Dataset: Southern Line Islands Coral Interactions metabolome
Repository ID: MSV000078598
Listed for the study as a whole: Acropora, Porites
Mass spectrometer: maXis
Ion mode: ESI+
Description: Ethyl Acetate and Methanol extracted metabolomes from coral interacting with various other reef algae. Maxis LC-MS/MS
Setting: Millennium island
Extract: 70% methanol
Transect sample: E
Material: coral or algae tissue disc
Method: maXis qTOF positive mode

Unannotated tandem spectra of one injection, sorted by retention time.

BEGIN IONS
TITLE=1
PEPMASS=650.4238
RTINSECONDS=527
123.040 334
129.989 193
151.023 186
162.134 178
321.238 223
332.145 178
344.169 249
348.301 182
396.270 219
464.056 189
478.278 193
568.420 264
590.407 999
591.398 267
592.404 405
647.466 241
648.428 212
650.425 750
END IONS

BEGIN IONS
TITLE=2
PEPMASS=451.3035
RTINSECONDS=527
109.098 728
123.047 449
151.109 406
167.065 415
181.160 415
205.065 390
226.070 406
231.098 390
235.088 390
314.729 440
338.176 483
391.154 423
393.220 593
437.317 398
448.310 626
449.287 914
449.366 694
451.308 999
END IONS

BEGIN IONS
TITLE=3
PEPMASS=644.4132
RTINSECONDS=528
101.058 159
226.953 147
229.093 147
236.901 156
263.155 144
288.926 222
291.893 153
302.187 144
303.112 156
333.281 147
335.210 185
532.289 147
546.869 170
575.883 153
584.386 266
618.436 162
641.484 150
644.416 999
END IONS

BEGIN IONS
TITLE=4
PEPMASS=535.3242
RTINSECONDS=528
111.082 220
137.059 228
147.118 265
163.144 208
165.062 232
167.031 200
211.058 306
321.156 200
347.265 204
363.179 339
423.204 518
475.307 408
495.262 999
515.405 306
520.573 228
533.314 257
533.372 383
535.327 799
END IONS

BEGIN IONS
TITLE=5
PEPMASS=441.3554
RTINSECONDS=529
109.096 188
137.095 92
149.024 92
154.081 96
161.142 120
167.042 100
184.081 130
189.023 92
209.207 94
220.990 90
262.891 90
275.141 96
294.138 96
334.777 96
385.202 128
439.342 92
439.513 88
441.356 999
END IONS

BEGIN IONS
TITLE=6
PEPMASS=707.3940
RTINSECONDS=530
141.095 92
158.967 70
165.087 72
211.091 72
238.128 111
283.119 72
309.171 73
364.187 81
373.200 78
375.319 165
381.227 81
410.468 72
425.218 77
688.473 77
704.424 195
704.460 122
705.476 96
707.392 999
END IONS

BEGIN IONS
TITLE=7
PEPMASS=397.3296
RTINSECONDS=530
110.100 215
135.114 225
137.132 241
141.067 261
156.066 287
163.020 230
195.130 215
274.158 318
275.105 282
289.145 277
293.200 225
304.812 225
313.202 225
331.184 215
333.154 277
350.205 220
365.285 261
397.329 999
END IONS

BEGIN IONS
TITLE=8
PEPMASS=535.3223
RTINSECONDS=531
109.105 390
149.019 323
167.070 323
199.109 292
209.141 317
211.062 311
237.177 311
252.963 372
264.206 347
282.310 487
418.229 408
456.557 378
475.307 317
501.430 335
528.889 341
532.357 560
533.449 402
535.323 999
END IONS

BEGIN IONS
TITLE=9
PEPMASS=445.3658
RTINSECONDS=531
107.048 115
125.095 83
134.147 79
153.141 84
192.117 90
193.082 86
215.127 81
306.214 81
324.202 84
328.899 79
337.166 90
359.307 81
382.269 88
442.370 127
442.398 84
443.241 81
443.351 331
445.366 999
END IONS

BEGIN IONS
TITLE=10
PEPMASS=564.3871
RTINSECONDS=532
123.043 160
153.090 163
154.084 179
166.158 163
226.951 426
258.133 277
354.185 182
370.253 169
389.275 166
392.242 231
452.275 241
482.386 290
499.413 166
504.367 534
505.369 296
561.409 286
562.377 264
564.384 999
END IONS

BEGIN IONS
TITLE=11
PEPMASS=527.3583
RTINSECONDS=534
139.075 289
161.057 236
167.069 342
179.069 472
181.082 167
183.065 570
185.081 217
189.055 212
195.102 172
198.081 156
207.066 559
208.068 201
225.075 999
225.185 162
237.088 180
281.139 193
525.316 175
525.384 199
END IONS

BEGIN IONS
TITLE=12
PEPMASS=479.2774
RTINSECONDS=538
109.107 412
123.093 458
179.169 351
193.188 351
206.123 419
247.196 397
254.284 404
304.971 351
306.259 412
317.173 458
321.252 450
333.281 412
353.161 351
379.225 366
429.947 427
464.517 366
477.309 999
477.348 763
END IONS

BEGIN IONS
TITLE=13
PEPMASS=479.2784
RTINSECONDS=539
109.100 833
123.116 400
128.863 466
133.095 391
147.118 491
163.106 408
181.082 591
181.117 508
221.082 491
278.108 475
293.132 475
337.327 425
367.343 458
381.235 433
415.304 450
417.302 999
464.523 724
479.285 566
END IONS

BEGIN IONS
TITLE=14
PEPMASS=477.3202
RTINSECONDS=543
95.091 160
123.040 132
153.055 559
193.161 132
205.205 127
219.142 157
251.129 138
263.135 248
308.244 127
365.194 603
366.188 228
366.218 176
389.326 129
401.384 127
420.271 242
474.392 204
475.378 190
477.317 999
END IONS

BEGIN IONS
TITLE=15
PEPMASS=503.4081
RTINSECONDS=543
130.075 274
154.054 318
185.122 245
233.108 260
294.149 264
333.202 245
388.404 255
391.221 269
393.220 245
433.330 240
446.364 279
457.382 250
465.361 269
485.402 793
486.407 318
494.325 250
501.393 764
503.405 999
END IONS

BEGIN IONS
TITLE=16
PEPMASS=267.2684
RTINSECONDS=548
98.096 381
100.969 402
107.095 433
109.104 391
123.080 999
126.126 422
150.979 340
160.080 443
209.094 422
210.215 391
219.082 278
227.016 350
229.853 237
235.134 525
238.247 443
252.259 422
END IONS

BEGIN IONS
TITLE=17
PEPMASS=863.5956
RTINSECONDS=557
227.956 70
362.922 83
391.279 294
392.286 182
393.289 95
438.502 67
438.509 76
472.332 83
477.318 115
491.333 114
492.340 125
493.284 86
495.295 999
496.299 218
496.540 70
497.305 181
529.352 70
572.376 75
END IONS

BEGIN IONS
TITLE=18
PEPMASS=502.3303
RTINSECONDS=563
123.084 562
133.098 595
158.974 562
165.064 562
177.169 651
195.057 550
207.093 595
238.115 617
327.143 573
334.172 696
389.302 775
393.215 539
445.332 999
457.412 831
486.402 606
499.297 584
499.403 528
500.373 718
END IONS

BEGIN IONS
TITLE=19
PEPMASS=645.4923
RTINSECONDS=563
157.127 275
165.161 258
281.135 431
295.146 355
305.135 284
307.143 320
307.163 289
312.341 351
478.320 364
479.332 302
486.353 409
553.343 284
575.729 293
579.379 284
642.445 338
643.421 364
643.502 573
645.496 999
END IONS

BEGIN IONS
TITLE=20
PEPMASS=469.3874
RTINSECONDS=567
135.055 32
146.913 31
158.007 32
165.136 32
167.068 33
178.127 33
184.903 35
187.056 31
193.164 32
219.140 37
249.179 32
284.296 53
354.761 41
360.321 43
466.542 70
467.294 32
467.819 38
469.388 999
END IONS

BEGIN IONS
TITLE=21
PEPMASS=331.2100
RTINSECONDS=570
106.073 121
111.042 150
150.090 112
155.115 162
161.101 212
167.062 175
174.953 142
179.142 162
191.110 125
200.146 196
204.111 117
217.136 133
235.093 166
243.135 133
267.050 129
299.883 171
329.175 166
331.208 999
END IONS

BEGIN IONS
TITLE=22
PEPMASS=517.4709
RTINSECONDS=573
150.088 119
159.165 101
191.108 118
235.128 130
250.143 999
251.142 121
278.139 169
296.151 118
315.203 105
359.215 116
405.414 123
408.272 141
514.540 263
515.286 141
515.368 228
515.441 619
515.531 222
517.468 722
END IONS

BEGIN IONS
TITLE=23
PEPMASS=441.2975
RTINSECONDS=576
99.080 91
111.040 82
137.132 86
226.060 84
270.309 79
271.148 101
306.307 101
315.155 132
324.317 103
340.355 79
352.319 91
385.262 80
393.360 101
423.430 79
438.501 999
439.352 111
439.503 852
441.297 128
END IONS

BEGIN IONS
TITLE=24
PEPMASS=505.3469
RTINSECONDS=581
169.050 517
175.145 453
289.213 330
290.931 276
305.211 271
335.261 295
349.241 300
393.222 778
395.239 999
399.236 271
445.321 359
485.394 290
488.337 295
502.350 320
502.386 369
502.503 330
503.409 413
503.532 281
END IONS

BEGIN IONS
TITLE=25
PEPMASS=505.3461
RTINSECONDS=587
233.147 164
242.282 199
251.136 164
277.158 248
293.180 168
372.248 248
390.264 555
391.255 168
393.222 999
394.219 245
441.289 196
443.377 186
502.388 530
502.519 248
503.297 292
503.386 425
503.529 171
503.825 168
END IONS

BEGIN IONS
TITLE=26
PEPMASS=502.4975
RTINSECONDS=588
135.070 123
182.077 121
233.153 128
249.228 140
260.117 167
261.113 128
275.151 145
278.131 153
292.243 130
307.186 130
345.239 190
347.257 133
349.198 135
372.245 192
390.263 999
391.263 153
393.221 249
499.376 194
END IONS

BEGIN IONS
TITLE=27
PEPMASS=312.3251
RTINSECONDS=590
79.894 89
88.038 111
97.101 81
98.101 89
123.115 85
135.080 93
148.189 103
161.132 97
177.132 91
179.153 75
183.091 73
187.120 101
224.138 71
233.014 91
255.186 91
267.294 109
310.313 79
312.323 999
END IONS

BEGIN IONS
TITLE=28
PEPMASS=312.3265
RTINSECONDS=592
98.098 99
107.966 92
112.110 114
114.087 103
123.043 94
125.058 94
181.042 78
224.167 63
226.911 65
242.252 119
254.179 69
256.128 60
280.309 99
286.258 81
294.318 92
307.842 74
310.320 99
312.325 999
END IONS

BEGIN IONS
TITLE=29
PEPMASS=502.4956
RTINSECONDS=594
107.087 521
125.063 565
133.101 510
149.146 630
158.960 999
207.107 543
226.953 510
235.131 782
245.186 510
253.135 510
268.266 532
276.266 543
331.182 554
337.167 543
430.341 543
435.360 521
500.256 521
500.352 717
END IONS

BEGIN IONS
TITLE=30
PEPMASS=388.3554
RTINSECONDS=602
111.084 525
123.038 525
140.989 615
149.021 999
210.034 628
228.203 525
247.131 551
249.276 500
253.080 640
290.121 512
308.269 512
329.167 512
329.246 628
331.264 538
333.125 512
333.209 666
343.220 602
346.372 666
END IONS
